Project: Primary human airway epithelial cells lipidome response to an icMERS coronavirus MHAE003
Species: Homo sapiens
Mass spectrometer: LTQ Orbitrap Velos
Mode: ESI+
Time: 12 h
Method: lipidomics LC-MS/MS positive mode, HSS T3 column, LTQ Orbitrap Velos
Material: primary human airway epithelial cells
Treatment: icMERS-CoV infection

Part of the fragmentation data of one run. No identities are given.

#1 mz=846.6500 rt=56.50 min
m/z 185.2249/13 562.4833/8 564.4350/13 661.9476/100 760.9069/21 761.8925/46 776.0554/9 787.8954/23 788.9955/48 829.0435/29

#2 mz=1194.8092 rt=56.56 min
m/z 563.4736/20 619.4923/23 675.5656/49 729.4274/70 731.7156/54 784.4720/16 785.4768/92 787.6678/14 841.4420/100 897.5018/52

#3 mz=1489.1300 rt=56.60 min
m/z 703.8307/69 757.5317/44 770.8447/100 786.9982/95 787.8610/80 789.1221/97 884.9950/51 885.7802/75 911.7654/69 969.9912/77

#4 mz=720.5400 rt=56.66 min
m/z 184.1549/94 185.1902/15 577.7555/16 578.7442/98 579.7294/100

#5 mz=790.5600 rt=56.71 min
m/z 184.1548/38 185.1064/15 186.1557/11 605.7388/100

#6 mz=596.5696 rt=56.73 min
m/z 272.3024/8 468.7573/11 520.7840/12 534.7651/11 536.7457/10 538.6587/48 540.6026/15 561.8449/9 578.7908/100 579.7163/35

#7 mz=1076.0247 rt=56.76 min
m/z 421.4675/25 498.4675/41 499.3969/40 515.4218/23 538.8409/27 734.7853/100 762.1117/62 762.9338/51 1018.0610/37 1059.0532/83

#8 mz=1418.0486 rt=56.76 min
m/z 364.4448/12 577.7515/100 578.7509/75 700.7604/37 701.8501/35 718.7636/65 719.7692/53 941.3182/3 942.2112/13 968.2764/5

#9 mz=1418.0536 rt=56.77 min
m/z 364.3694/13 559.7402/6 577.7136/100 700.7625/47 718.7145/67 940.9645/11

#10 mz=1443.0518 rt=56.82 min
m/z 390.4304/22 577.7048/100 578.7529/11 585.8156/6 718.7628/60 725.9233/12 726.7611/61 786.9210/10 787.9441/7 967.1747/11

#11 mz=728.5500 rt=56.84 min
m/z 95.0854/4 292.2983/4 293.3028/4 337.2729/65 338.2762/100 339.2794/53 340.2918/6 390.2754/11 391.2791/15 392.2822/10

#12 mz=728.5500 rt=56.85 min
m/z 339.4200/8 388.4396/5 390.4558/78 391.4462/100 392.4130/29 709.8109/29 710.7583/19

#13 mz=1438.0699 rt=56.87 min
m/z 577.7205/67 578.7162/100 579.7037/45 718.7218/45 719.7513/68 720.7450/33

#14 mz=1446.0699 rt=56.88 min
m/z 390.3754/28 577.6927/72 578.6984/100 579.7331/54 718.7412/48 719.7209/77 720.8142/28 726.7377/46 727.7550/74 728.7783/39

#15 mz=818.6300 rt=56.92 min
m/z 184.1691/14 504.6517/3 631.8180/10 632.8439/15 633.8477/100 677.8029/9 759.8541/3 760.9088/23 800.9410/11

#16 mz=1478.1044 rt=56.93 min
m/z 692.8766/11 716.7435/11 718.8158/24 726.8682/13 727.9240/11 751.9038/22 752.8702/16 760.7719/100 761.4136/10 787.0190/14

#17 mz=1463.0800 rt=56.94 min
m/z 577.7396/75 578.7446/58 603.7750/100 604.7333/96 605.5979/3 718.1617/11 718.7880/39 719.7526/40 744.7367/68 745.7729/58

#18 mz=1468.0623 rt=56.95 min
m/z 390.4546/34 391.4699/17 577.8143/100 578.7349/60 718.7557/54 719.8700/47 750.7825/94 751.8356/99 769.7970/17 968.0529/36

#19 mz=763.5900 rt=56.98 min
m/z 184.1223/100 185.1087/35 186.1185/23 187.0956/4

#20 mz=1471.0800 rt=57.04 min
m/z 390.4016/25 391.3383/10 603.7389/100 604.7596/84 726.7867/39 727.7709/45 744.7756/65 745.7686/63 993.0913/6 994.1864/16

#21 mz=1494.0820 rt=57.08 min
m/z 390.4534/25 603.7159/100 627.7706/42 733.8033/17 734.7826/48 744.7018/65 750.7533/96 760.8311/58 768.6934/34 993.0939/14

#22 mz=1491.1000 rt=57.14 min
m/z 603.7261/65 604.7358/100 605.7246/97 606.7471/24 743.7701/4 744.8050/37 745.7874/74 746.8148/64 747.7885/21 786.9012/4

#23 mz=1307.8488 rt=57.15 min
m/z 440.8553/24 678.7769/24 707.0565/22 768.8298/23 770.8043/18 787.1476/32 1015.1150/33 1016.1466/94 1017.0374/100 1017.9919/17

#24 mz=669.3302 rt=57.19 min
m/z 340.1145/29 650.6511/6 652.3340/100

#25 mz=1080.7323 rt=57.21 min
m/z 540.7716/4 558.7428/5 576.7424/57 594.8811/8 738.8522/5 756.8994/3 901.0187/13 918.9430/16 1062.9744/100 1063.8546/12

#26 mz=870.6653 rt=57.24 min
m/z 293.0630/5 609.8746/3 631.9490/3 685.9064/31 759.0326/5 811.6499/13 812.8970/100 813.9363/3 852.8000/13

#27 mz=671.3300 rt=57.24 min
m/z 340.2278/13 341.2482/5 342.2432/18 540.9277/5 553.9476/3 613.7545/3 652.8426/9 654.3677/100

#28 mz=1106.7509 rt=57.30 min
m/z 441.2968/45 545.6001/63 602.0063/86 605.8846/69 867.7378/51 875.1368/73 944.9314/100 1046.8463/46 1089.0546/85 1090.0970/89

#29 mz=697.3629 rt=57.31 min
m/z 440.5079/26 573.7194/23 580.9318/21 599.7156/34 639.8790/26 640.7944/33 641.7482/30 678.8358/56 679.7767/100 680.7310/22

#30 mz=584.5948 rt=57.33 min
m/z 450.7018/12 464.7162/10 468.6862/22 482.6848/36 496.7242/35 510.7208/23 524.7681/8 527.5806/19 528.5353/22 566.8036/100
